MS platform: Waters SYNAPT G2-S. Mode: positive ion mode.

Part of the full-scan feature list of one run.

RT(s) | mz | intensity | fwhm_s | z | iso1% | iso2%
704 | 715.487 | 2.5e3 | 15 | - | - | -
704 | 741.511 | 2.3e3 | 9 | - | - | -
704 | 784.729 | 2.2e3 | 8 | - | - | -
704 | 830.763 | 2.0e3 | 6 | - | - | -
704 | 696.079 | 1.9e3 | 6 | - | - | -
704 | 717.683 | 1.8e3 | 10 | - | - | -
705 | 725.299 | 3.3e3 | 11 | - | - | -
705 | 843.565 | 2.8e3 | 16 | - | - | -
705 | 687.473 | 2.8e3 | 12 | 2 | 72 | -
705 | 761.517 | 2.7e3 | 11 | - | - | -
705 | 708.476 | 2.7e3 | 17 | - | - | -
705 | 759.683 | 2.6e3 | 10 | - | - | -
705 | 726.290 | 2.5e3 | 15 | - | - | -
705 | 762.533 | 2.4e3 | 5 | - | - | -
705 | 724.304 | 2.3e3 | 10 | - | - | -
705 | 752.171 | 2.0e3 | 6 | - | - | -
705 | 858.578 | 2.0e3 | 17 | - | - | -
705 | 752.333 | 1.8e3 | 8 | - | - | -
705 | 805.936 | 1.7e3 | 8 | - | - | -
705 | 808.045 | 1.7e3 | 10 | - | - | -
705 | 762.126 | 1.6e3 | 10 | - | - | -
706 | 791.551 | 3.0e3 | 15 | - | - | -
706 | 783.523 | 3.0e3 | 10 | - | - | -
706 | 783.934 | 3.0e3 | 18 | - | - | -
706 | 754.317 | 2.8e3 | 12 | - | - | -
706 | 784.926 | 2.6e3 | 10 | - | - | -
706 | 719.658 | 2.4e3 | 10 | - | - | -
706 | 748.910 | 2.3e3 | 16 | - | - | -
706 | 813.351 | 2.3e3 | 7 | - | - | -
706 | 707.883 | 2.2e3 | 10 | - | - | -
706 | 821.961 | 2.0e3 | 4 | - | - | -
706 | 720.650 | 1.6e3 | 11 | - | - | -
706 | 737.697 | 1.5e3 | 7 | - | - | -
706 | 687.803 | 1.3e3 | 8 | - | - | -
707 | 787.518 | 2.7e3 | 9 | - | - | -
707 | 695.312 | 2.5e3 | 14 | - | - | -
707 | 715.978 | 2.3e3 | 13 | - | - | -
707 | 746.705 | 2.3e3 | 11 | - | - | -
707 | 738.298 | 2.2e3 | 16 | - | - | -
707 | 727.988 | 2.1e3 | 13 | - | - | -
707 | 678.463 | 2.1e3 | 17 | - | - | -
707 | 713.145 | 2.0e3 | 9 | - | - | -
707 | 770.529 | 1.9e3 | 7 | - | - | -
707 | 755.120 | 1.8e3 | 8 | - | - | -
707 | 744.831 | 1.6e3 | 6 | - | - | -
707 | 760.021 | 1.5e3 | 11 | - | - | -
707 | 755.302 | 1.5e3 | 6 | - | - | -
707 | 769.010 | 1.4e3 | 9 | - | - | -
708 | 744.507 | 3.1e3 | 14 | - | - | -
708 | 729.993 | 2.8e3 | 10 | - | - | -
708 | 746.311 | 2.5e3 | 12 | - | - | -
708 | 821.558 | 2.5e3 | 23 | - | - | -
708 | 785.127 | 2.3e3 | 13 | - | - | -
708 | 707.685 | 2.2e3 | 16 | - | - | -
708 | 755.498 | 2.0e3 | 8 | - | - | -
708 | 737.327 | 2.0e3 | 10 | - | - | -
708 | 736.668 | 2.0e3 | 9 | - | - | -
708 | 747.109 | 1.9e3 | 9 | - | - | -
708 | 719.824 | 1.9e3 | 6 | - | - | -
708 | 804.743 | 1.8e3 | 10 | - | - | -
708 | 831.571 | 1.8e3 | 11 | - | - | -
708 | 739.995 | 1.8e3 | 19 | - | - | -
708 | 774.927 | 1.7e3 | 7 | - | - | -
708 | 738.096 | 1.7e3 | 16 | - | - | -
708 | 706.896 | 1.7e3 | 16 | - | - | -
708 | 753.677 | 1.6e3 | 9 | 3 | 138 | -
708 | 817.554 | 1.6e3 | 10 | - | - | -
709 | 775.128 | 3.3e3 | 13 | - | - | -
709 | 783.536 | 3.3e3 | 12 | - | - | -
709 | 745.711 | 3.1e3 | 12 | - | - | -
709 | 786.520 | 3.0e3 | 12 | - | - | -
709 | 745.506 | 2.8e3 | 14 | - | - | -
709 | 804.149 | 2.6e3 | 11 | - | - | -
709 | 789.527 | 2.6e3 | 18 | - | - | -
709 | 775.333 | 2.6e3 | 12 | - | - | -
709 | 758.311 | 2.6e3 | 17 | - | - | -
709 | 736.319 | 2.6e3 | 13 | - | - | -
709 | 771.510 | 2.5e3 | 15 | - | - | -
709 | 737.897 | 2.1e3 | 14 | - | - | -
709 | 705.977 | 2.0e3 | 13 | - | - | -
709 | 708.300 | 2.0e3 | 7 | - | - | -
709 | 758.705 | 2.0e3 | 15 | - | - | -
709 | 708.085 | 2.0e3 | 15 | - | - | -
709 | 698.963 | 1.8e3 | 9 | - | - | -
709 | 817.539 | 1.8e3 | 8 | - | - | -
709 | 750.101 | 1.8e3 | 8 | - | - | -
709 | 804.353 | 1.7e3 | 7 | - | - | -
709 | 709.292 | 1.6e3 | 5 | - | - | -
709 | 803.362 | 1.6e3 | 6 | - | - | -
709 | 722.977 | 1.5e3 | 7 | - | - | -
709 | 785.290 | 1.5e3 | 6 | - | - | -
710 | 746.507 | 3.3e3 | 20 | - | - | -
710 | 745.910 | 2.8e3 | 11 | - | - | -
710 | 766.522 | 2.7e3 | 13 | 1 | 56 | -
710 | 766.122 | 2.4e3 | 12 | - | - | -
710 | 774.534 | 2.2e3 | 8 | - | - | -
710 | 680.462 | 2.2e3 | 14 | - | - | -
710 | 736.114 | 2.0e3 | 11 | - | - | -
710 | 735.914 | 1.9e3 | 7 | - | - | -
710 | 832.567 | 1.9e3 | 18 | - | - | -
710 | 694.476 | 1.8e3 | 13 | - | - | -
710 | 852.564 | 1.7e3 | 11 | - | - | -
710 | 808.533 | 1.7e3 | 16 | - | - | -
710 | 779.117 | 1.6e3 | 12 | - | - | -
710 | 807.344 | 1.3e3 | 9 | - | - | -
711 | 740.494 | 3.1e3 | 20 | - | - | -
711 | 706.471 | 3.1e3 | 16 | - | - | -
711 | 707.893 | 2.9e3 | 8 | - | - | -
711 | 692.461 | 2.8e3 | 10 | - | - | -
711 | 699.081 | 2.7e3 | 10 | - | - | -
711 | 796.532 | 2.7e3 | 11 | - | - | -
711 | 715.306 | 2.6e3 | 10 | - | - | -
711 | 742.496 | 2.6e3 | 20 | - | - | -
711 | 746.110 | 2.6e3 | 17 | - | - | -
711 | 669.459 | 2.5e3 | 6 | - | - | -
711 | 690.280 | 2.5e3 | 8 | - | - | -
711 | 728.100 | 2.5e3 | 13 | - | - | -
711 | 737.303 | 2.4e3 | 22 | - | - | -
711 | 825.554 | 2.4e3 | 13 | - | - | -
711 | 721.660 | 2.4e3 | 9 | 3 | 76 | -
711 | 699.289 | 2.4e3 | 8 | - | - | -
711 | 837.554 | 2.4e3 | 19 | - | - | -
711 | 729.094 | 2.3e3 | 8 | - | - | -
711 | 722.478 | 2.3e3 | 10 | 3 | 84 | -
711 | 792.531 | 2.3e3 | 17 | - | - | -
711 | 767.116 | 2.3e3 | 10 | - | - | -
711 | 673.455 | 2.2e3 | 17 | - | - | -
711 | 715.476 | 2.2e3 | 15 | - | - | -
711 | 794.352 | 2.2e3 | 8 | - | - | -
711 | 744.719 | 2.2e3 | 8 | - | - | -
711 | 736.834 | 2.2e3 | 10 | - | - | -
711 | 682.455 | 2.1e3 | 11 | - | - | -
711 | 795.743 | 2.1e3 | 7 | - | - | -
711 | 774.932 | 2.1e3 | 6 | - | - | -
711 | 753.844 | 2.0e3 | 9 | - | - | -
711 | 698.881 | 2.0e3 | 10 | 1 | 70 | -
711 | 705.809 | 1.9e3 | 14 | - | - | -
711 | 787.332 | 1.9e3 | 13 | - | - | -
711 | 757.913 | 1.9e3 | 15 | - | - | -
711 | 718.486 | 1.9e3 | 18 | - | - | -
711 | 795.939 | 1.9e3 | 9 | - | - | -
711 | 761.014 | 1.9e3 | 17 | - | - | -
711 | 687.275 | 1.9e3 | 8 | - | - | -
711 | 712.318 | 1.9e3 | 12 | - | - | -
711 | 776.020 | 1.8e3 | 11 | - | - | -
711 | 767.707 | 1.8e3 | 10 | - | - | -
711 | 808.737 | 1.7e3 | 7 | - | - | -
711 | 812.164 | 1.6e3 | 8 | - | - | -
711 | 691.267 | 1.6e3 | 8 | - | - | -
711 | 766.722 | 1.6e3 | 7 | - | - | -
711 | 697.973 | 1.5e3 | 8 | 3 | 138 | -
711 | 833.363 | 1.5e3 | 9 | - | - | -
711 | 817.142 | 1.5e3 | 5 | - | - | -
711 | 805.141 | 1.5e3 | 9 | - | - | -
711 | 689.477 | 1.5e3 | 9 | - | - | -
711 | 751.491 | 1.4e3 | 18 | - | - | -
711 | 746.838 | 1.3e3 | 8 | - | - | -
711 | 732.657 | 1.2e3 | 14 | - | - | -
712 | 725.486 | 3.1e3 | 13 | - | - | -
712 | 757.717 | 2.4e3 | 15 | - | - | -
712 | 756.330 | 2.4e3 | 8 | - | - | -
712 | 774.522 | 2.1e3 | 20 | - | - | -
712 | 719.295 | 2.1e3 | 12 | - | - | -
712 | 736.903 | 2.1e3 | 12 | - | - | -
712 | 747.328 | 2.1e3 | 18 | - | - | -
712 | 794.556 | 2.0e3 | 8 | - | - | -
712 | 749.999 | 1.7e3 | 12 | - | - | -
712 | 791.524 | 1.7e3 | 22 | - | - | -
712 | 848.570 | 1.6e3 | 6 | - | - | -
712 | 770.851 | 1.4e3 | 10 | - | - | -
712 | 665.957 | 1.3e3 | 7 | - | - | -
713 | 728.301 | 2.9e3 | 14 | - | - | -
713 | 787.529 | 2.9e3 | 9 | 1 | 72 | -
713 | 765.334 | 2.6e3 | 13 | - | - | -
713 | 767.318 | 2.3e3 | 12 | - | - | -
713 | 811.546 | 2.1e3 | 14 | - | - | -
713 | 766.922 | 2.0e3 | 17 | - | - | -
713 | 761.707 | 2.0e3 | 11 | - | - | -
713 | 816.548 | 2.0e3 | 11 | - | - | -
713 | 732.482 | 1.8e3 | 11 | - | - | -
713 | 787.926 | 1.7e3 | 18 | - | - | -
713 | 787.728 | 1.6e3 | 8 | - | - | -
713 | 765.926 | 1.6e3 | 13 | - | - | -
713 | 727.505 | 1.6e3 | 8 | - | - | -
713 | 787.135 | 1.5e3 | 10 | - | - | -
713 | 762.496 | 1.0e3 | 8 | - | - | -
715 | 778.922 | 2.5e3 | 7 | - | - | -
715 | 786.738 | 2.1e3 | 14 | - | - | -
715 | 685.455 | 2.1e3 | 11 | - | - | -
715 | 736.514 | 2.0e3 | 11 | - | - | -
715 | 798.535 | 2.0e3 | 19 | - | - | -
715 | 720.286 | 2.0e3 | 5 | - | - | -
715 | 714.659 | 2.0e3 | 5 | - | - | -
715 | 681.464 | 1.9e3 | 10 | - | - | -
715 | 740.312 | 1.7e3 | 7 | - | - | -
715 | 712.471 | 1.6e3 | 5 | - | - | -
715 | 706.463 | 1.2e3 | 11 | - | - | -
716 | 748.314 | 3.2e3 | 7 | 1 | 45 | -
716 | 777.935 | 2.7e3 | 6 | - | - | -
716 | 785.542 | 2.6e3 | 15 | - | - | -
716 | 786.934 | 2.6e3 | 18 | - | - | -
716 | 718.306 | 2.4e3 | 8 | - | - | -
716 | 770.703 | 2.4e3 | 4 | - | - | -
716 | 748.713 | 2.3e3 | 16 | - | - | -
716 | 683.460 | 2.1e3 | 7 | - | - | -
716 | 742.662 | 2.1e3 | 9 | - | - | -
716 | 738.509 | 1.9e3 | 11 | - | - | -
716 | 774.137 | 1.9e3 | 15 | - | - | -
716 | 749.706 | 1.7e3 | 15 | - | - | -
716 | 815.955 | 1.6e3 | 7 | - | - | -
716 | 804.341 | 1.6e3 | 9 | - | - | -
716 | 690.309 | 1.6e3 | 12 | - | - | -
716 | 745.487 | 1.6e3 | 8 | - | - | -
716 | 701.299 | 1.5e3 | 9 | - | - | -
716 | 823.566 | 1.4e3 | 9 | - | - | -
716 | 824.562 | 1.4e3 | 6 | - | - | -
716 | 731.997 | 1.4e3 | 11 | 3 | 110 | -
716 | 761.910 | 1.4e3 | 5 | - | - | -
716 | 819.539 | 1.0e3 | 9 | - | - | -
717 | 749.506 | 3.1e3 | 20 | - | - | -
717 | 757.321 | 2.7e3 | 13 | - | - | -
717 | 810.550 | 2.7e3 | 20 | - | - | -
717 | 719.302 | 2.4e3 | 7 | - | - | -
717 | 710.487 | 1.9e3 | 16 | - | - | -
717 | 764.516 | 1.9e3 | 27 | - | - | -
717 | 770.316 | 1.8e3 | 20 | - | - | -
717 | 778.723 | 1.7e3 | 9 | - | - | -
717 | 816.155 | 1.6e3 | 7 | - | - | -
717 | 676.456 | 1.5e3 | 18 | - | - | -
717 | 769.717 | 1.5e3 | 14 | - | - | -
717 | 740.902 | 1.5e3 | 13 | - | - | -
717 | 807.155 | 1.3e3 | 12 | - | - | -
718 | 747.524 | 2.6e3 | 13 | - | - | -
718 | 711.477 | 2.3e3 | 26 | - | - | -
718 | 765.510 | 2.0e3 | 15 | - | - | -
718 | 800.542 | 1.9e3 | 11 | - | - | -
718 | 782.121 | 1.9e3 | 5 | - | - | -
718 | 707.316 | 1.9e3 | 9 | - | - | -
718 | 739.828 | 1.7e3 | 5 | - | - | -
718 | 752.698 | 1.6e3 | 14 | - | - | -
718 | 747.923 | 1.5e3 | 11 | - | - | -
718 | 687.458 | 1.5e3 | 8 | - | - | -
718 | 740.705 | 1.4e3 | 9 | - | - | -
718 | 790.732 | 1.3e3 | 7 | - | - | -
718 | 811.339 | 1.3e3 | 10 | - | - | -
718 | 734.992 | 1.2e3 | 15 | - | - | -
718 | 782.911 | 1.1e3 | 6 | - | - | -
719 | 731.502 | 2.3e3 | 12 | - | - | -
719 | 792.539 | 2.1e3 | 22 | - | - | -
719 | 757.011 | 1.9e3 | 7 | - | - | -
719 | 740.508 | 1.9e3 | 18 | - | - | -
719 | 740.104 | 1.7e3 | 21 | - | - | -
719 | 708.146 | 1.7e3 | 10 | - | - | -
719 | 756.012 | 1.6e3 | 9 | - | - | -
719 | 748.918 | 1.5e3 | 10 | - | - | -
719 | 778.331 | 1.5e3 | 8 | - | - | -
719 | 739.510 | 1.5e3 | 11 | - | - | -
719 | 739.707 | 1.5e3 | 14 | - | - | -
719 | 702.088 | 1.3e3 | 8 | - | - | -
719 | 798.321 | 1.2e3 | 9 | - | - | -
719 | 699.650 | 1.0e3 | 11 | 3 | 152 | -
720 | 701.473 | 2.5e3 | 10 | - | - | -
720 | 733.486 | 1.9e3 | 22 | - | - | -
720 | 778.135 | 1.9e3 | 13 | - | - | -
720 | 693.468 | 1.8e3 | 16 | - | - | -
720 | 682.967 | 1.8e3 | 5 | - | - | -
720 | 827.557 | 1.8e3 | 15 | - | - | -
720 | 738.917 | 1.6e3 | 6 | - | - | -
720 | 790.330 | 1.6e3 | 14 | - | - | -
720 | 768.926 | 1.5e3 | 14 | - | - | -
720 | 805.538 | 1.5e3 | 17 | - | - | -
720 | 727.989 | 1.4e3 | 12 | - | - | -
720 | 811.536 | 1.4e3 | 14 | - | - | -
720 | 749.340 | 1.4e3 | 7 | 3 | 92 | -
720 | 774.503 | 1.4e3 | 16 | - | - | -
720 | 809.534 | 1.3e3 | 9 | - | - | -
720 | 768.340 | 1.3e3 | 10 | - | - | -
720 | 807.352 | 1.2e3 | 10 | - | - | -
720 | 729.915 | 1.2e3 | 7 | - | - | -
720 | 735.293 | 1.2e3 | 6 | - | - | -
720 | 763.021 | 1.2e3 | 5 | - | - | -
720 | 742.828 | 1.2e3 | 13 | - | - | -
720 | 709.699 | 1.1e3 | 10 | - | - | -
720 | 798.743 | 1.1e3 | 12 | - | - | -
720 | 773.306 | 1.1e3 | 12 | - | - | -
720 | 664.450 | 1.0e3 | 12 | - | - | -
721 | 760.520 | 2.6e3 | 11 | - | - | -
721 | 731.302 | 2.6e3 | 7 | - | - | -
721 | 799.538 | 2.3e3 | 6 | - | - | -
721 | 769.527 | 1.8e3 | 8 | - | - | -
721 | 788.544 | 1.7e3 | 12 | - | - | -
721 | 769.323 | 1.6e3 | 6 | - | - | -
721 | 730.904 | 1.5e3 | 15 | - | - | -
721 | 777.142 | 1.5e3 | 15 | - | - | -
721 | 732.094 | 1.4e3 | 11 | - | - | -
721 | 769.923 | 1.4e3 | 16 | - | - | -
721 | 724.331 | 1.3e3 | 12 | - | - | -
721 | 789.352 | 1.3e3 | 11 | - | - | -
721 | 740.320 | 1.3e3 | 6 | - | - | -
721 | 741.829 | 1.2e3 | 18 | - | - | -
721 | 830.554 | 1.1e3 | 13 | - | - | -
721 | 757.171 | 1.1e3 | 8 | - | - | -
721 | 674.451 | 1.0e3 | 11 | - | - | -
722 | 760.322 | 2.9e3 | 9 | - | - | -
722 | 798.549 | 2.0e3 | 14 | - | - | -
722 | 769.125 | 1.9e3 | 12 | - | - | -
722 | 751.913 | 1.8e3 | 10 | - | - | -
722 | 799.342 | 1.7e3 | 13 | - | - | -
722 | 675.465 | 1.4e3 | 12 | - | - | -
722 | 820.557 | 1.3e3 | 6 | - | - | -
722 | 710.975 | 1.3e3 | 13 | - | - | -
722 | 865.587 | 1.3e3 | 8 | - | - | -
722 | 831.554 | 1.2e3 | 16 | - | - | -
722 | 738.718 | 1.2e3 | 9 | - | - | -
722 | 727.816 | 1.1e3 | 9 | - | - | -
722 | 788.351 | 1.1e3 | 5 | - | - | -
722 | 848.565 | 1.1e3 | 5 | - | - | -
722 | 849.562 | 1.0e3 | 8 | - | - | -
723 | 773.522 | 2.0e3 | 14 | - | - | -
723 | 701.885 | 1.8e3 | 9 | - | - | -
723 | 787.541 | 1.5e3 | 7 | - | - | -
723 | 731.098 | 1.3e3 | 12 | - | - | -
723 | 759.326 | 1.3e3 | 11 | - | - | -
723 | 730.487 | 1.3e3 | 17 | - | - | -
723 | 747.491 | 1.2e3 | 22 | - | - | -
723 | 701.682 | 1.2e3 | 6 | - | - | -
723 | 789.743 | 1.1e3 | 11 | - | - | -
723 | 798.340 | 9.7e2 | 4 | - | - | -
723 | 752.170 | 8.3e2 | 8 | - | - | -
724 | 734.490 | 1.9e3 | 9 | - | - | -
724 | 721.307 | 1.9e3 | 11 | - | - | -
724 | 777.344 | 1.6e3 | 7 | - | - | -
724 | 752.516 | 1.6e3 | 8 | - | - | -
724 | 751.323 | 1.5e3 | 16 | - | - | -
724 | 786.529 | 1.5e3 | 7 | - | - | -
724 | 685.472 | 1.5e3 | 9 | - | - | -
724 | 731.896 | 1.4e3 | 9 | - | - | -
724 | 787.524 | 1.4e3 | 17 | - | - | -
724 | 723.091 | 1.3e3 | 11 | - | - | -
724 | 763.319 | 1.3e3 | 20 | - | - | -
724 | 790.521 | 1.3e3 | 6 | - | - | -
724 | 751.713 | 1.3e3 | 17 | - | - | -
724 | 743.895 | 1.2e3 | 12 | - | - | -
725 | 723.491 | 2.0e3 | 10 | - | - | -
725 | 736.477 | 1.4e3 | 14 | - | - | -
725 | 737.488 | 1.4e3 | 23 | - | - | -
725 | 761.312 | 1.4e3 | 18 | - | - | -
725 | 752.708 | 1.3e3 | 8 | - | - | -
725 | 828.549 | 1.3e3 | 9 | - | - | -
725 | 767.935 | 1.2e3 | 9 | - | - | -
725 | 760.925 | 1.1e3 | 9 | - | - | -
725 | 700.807 | 1.1e3 | 8 | - | - | -
725 | 780.931 | 1.1e3 | 6 | - | - | -
726 | 782.526 | 2.3e3 | 9 | - | - | -
726 | 726.480 | 2.3e3 | 28 | - | - | -
726 | 765.696 | 1.8e3 | 10 | - | - | -
726 | 755.700 | 1.7e3 | 13 | - | - | -
726 | 780.535 | 1.6e3 | 16 | - | - | -
726 | 744.494 | 1.5e3 | 17 | 3 | 78 | -
726 | 742.913 | 1.4e3 | 18 | - | - | -
726 | 777.507 | 1.4e3 | 15 | - | - | -
726 | 750.325 | 1.4e3 | 10 | - | - | -
726 | 784.522 | 1.3e3 | 31 | - | - | -
726 | 772.534 | 1.2e3 | 8 | - | - | -
726 | 797.547 | 1.2e3 | 12 | - | - | -
726 | 686.130 | 1.2e3 | 8 | - | - | -
726 | 742.994 | 9.2e2 | 8 | - | - | -
726 | 733.899 | 9.1e2 | 6 | - | - | -
728 | 751.511 | 2.8e3 | 9 | - | - | -
728 | 713.487 | 2.2e3 | 14 | - | - | -
728 | 710.476 | 2.2e3 | 10 | - | - | -
728 | 692.478 | 2.1e3 | 10 | - | - | -
728 | 789.537 | 2.0e3 | 15 | - | - | -
728 | 741.516 | 1.9e3 | 5 | - | - | -
728 | 701.486 | 1.9e3 | 13 | - | - | -
728 | 722.300 | 1.9e3 | 8 | - | - | -
728 | 709.485 | 1.7e3 | 21 | - | - | -
728 | 768.523 | 1.6e3 | 17 | - | - | -
728 | 730.703 | 1.6e3 | 15 | - | - | -
728 | 760.328 | 1.6e3 | 7 | - | - | -
728 | 710.313 | 1.6e3 | 9 | - | - | -
728 | 748.682 | 1.6e3 | 11 | - | - | -
728 | 818.557 | 1.6e3 | 14 | - | - | -
728 | 722.099 | 1.6e3 | 12 | - | - | -
728 | 692.880 | 1.5e3 | 8 | - | - | -
728 | 734.663 | 1.5e3 | 16 | - | - | -
728 | 750.522 | 1.5e3 | 18 | - | - | -
728 | 704.483 | 1.5e3 | 7 | - | - | -
728 | 755.508 | 1.4e3 | 19 | - | - | -
728 | 742.003 | 1.4e3 | 10 | - | - | -
728 | 780.736 | 1.2e3 | 14 | - | - | -
728 | 764.113 | 1.2e3 | 13 | - | - | -
728 | 702.149 | 1.2e3 | 9 | - | - | -
728 | 815.544 | 1.2e3 | 14 | - | - | -
728 | 727.159 | 1.2e3 | 9 | - | - | -
728 | 734.101 | 1.1e3 | 19 | - | - | -
728 | 754.316 | 1.1e3 | 11 | - | - | -
728 | 741.348 | 1.0e3 | 9 | - | - | -
728 | 726.995 | 1.0e3 | 19 | - | - | -
728 | 709.661 | 1.0e3 | 14 | - | - | -
